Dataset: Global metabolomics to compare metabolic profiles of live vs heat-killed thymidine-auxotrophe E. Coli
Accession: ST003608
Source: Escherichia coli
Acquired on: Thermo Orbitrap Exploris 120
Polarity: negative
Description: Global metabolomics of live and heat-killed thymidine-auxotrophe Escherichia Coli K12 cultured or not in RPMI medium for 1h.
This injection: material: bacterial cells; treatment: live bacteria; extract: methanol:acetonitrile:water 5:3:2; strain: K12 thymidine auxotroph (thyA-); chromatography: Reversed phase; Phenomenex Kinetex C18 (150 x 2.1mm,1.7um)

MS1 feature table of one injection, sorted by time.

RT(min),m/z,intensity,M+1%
1.58,158.893,8.0e4,-
1.59,126.965,5.6e5,-
1.59,134.895,4.0e5,-
1.59,163.953,1.4e5,-
1.59,117.929,1.4e5,-
1.59,102.957,1.2e5,-
1.59,98.025,7.6e4,-
1.59,127.001,3.3e5,-
1.60,234.976,4.3e5,-
1.60,187.010,1.3e5,-
1.60,163.953,1.2e5,-
1.61,194.906,1.8e5,-
1.61,80.002,1.0e5,-
1.62,126.965,5.7e5,-
1.62,117.929,1.4e5,-
1.63,177.968,3.6e5,-
1.64,127.001,3.2e5,-
1.65,126.965,5.7e5,-
1.65,117.929,1.3e5,-
1.65,68.014,1.2e5,-
1.66,207.942,1.4e5,-
1.66,187.010,1.1e5,-
1.66,187.098,1.7e5,12
1.66,163.953,1.5e5,-
1.66,266.090,1.3e5,-
1.67,112.986,4.3e5,-
1.67,149.937,6.3e4,-
1.67,126.965,5.6e5,-
1.67,176.970,9.5e4,-
1.69,199.007,1.1e5,-
1.69,241.083,8.3e4,-
1.69,296.100,6.9e4,-
1.69,182.046,6.8e4,-
1.69,129.056,1.3e5,-
1.69,164.072,8.7e4,-
1.69,221.958,2.7e5,-
1.69,83.025,2.3e5,-
1.69,455.097,9.0e4,-
1.69,247.119,6.4e4,-
1.70,202.987,3.8e5,-
1.70,268.059,7.5e4,-
1.70,218.960,6.3e4,-
1.71,118.904,1.9e5,-
1.71,116.907,1.9e5,-
1.71,273.098,1.6e5,-
1.71,163.040,7.5e4,-
1.71,160.897,6.8e4,-
1.71,375.166,6.3e4,-
1.71,188.972,3.2e5,-
1.71,160.939,1.5e5,-
1.71,172.994,1.3e5,-
1.71,106.041,9.3e4,-
1.71,176.950,8.2e4,-
1.72,85.029,3.3e5,-
1.72,143.916,2.5e5,-
1.72,220.960,2.2e5,-
1.72,259.119,1.9e5,-
1.72,187.010,1.6e5,-
1.72,206.944,1.1e5,-
1.72,257.103,9.3e4,-
1.72,144.923,7.4e4,-
1.72,171.048,6.8e4,-
1.72,261.134,4.7e5,11
1.73,185.028,1.9e5,-
1.73,360.239,6.8e4,-
1.73,222.956,8.8e4,-
1.73,313.100,6.2e4,-
1.73,277.123,6.2e4,-
1.73,177.903,6.1e4,-
1.74,207.012,3.0e5,-
1.74,217.003,2.6e5,-
1.74,273.134,1.2e5,-
1.74,115.921,1.1e5,-
1.74,178.067,8.7e4,-
1.74,160.842,7.5e4,-
1.74,200.020,6.5e4,-
1.74,234.976,5.4e5,-
1.74,145.043,4.6e5,10
1.74,243.124,2.3e5,-
1.74,236.971,2.0e5,-
1.74,182.010,2.0e5,-
1.74,231.124,7.5e4,-
1.75,171.103,6.4e5,10
1.75,212.979,6.0e5,-
1.75,159.103,1.7e5,-
1.75,287.150,1.3e5,-
1.75,157.087,1.2e5,-
1.75,213.015,1.2e5,-
1.75,183.005,9.7e4,-
1.75,213.113,8.8e4,-
1.75,231.160,8.1e4,-
1.75,232.975,7.4e4,-
1.75,162.839,7.3e4,-
1.75,209.095,6.3e4,-
1.75,183.103,2.3e5,-
1.75,185.075,1.2e5,-
1.75,241.996,7.6e4,-
1.75,361.150,7.3e4,-
1.76,214.145,3.8e5,13
1.76,209.112,6.1e4,-
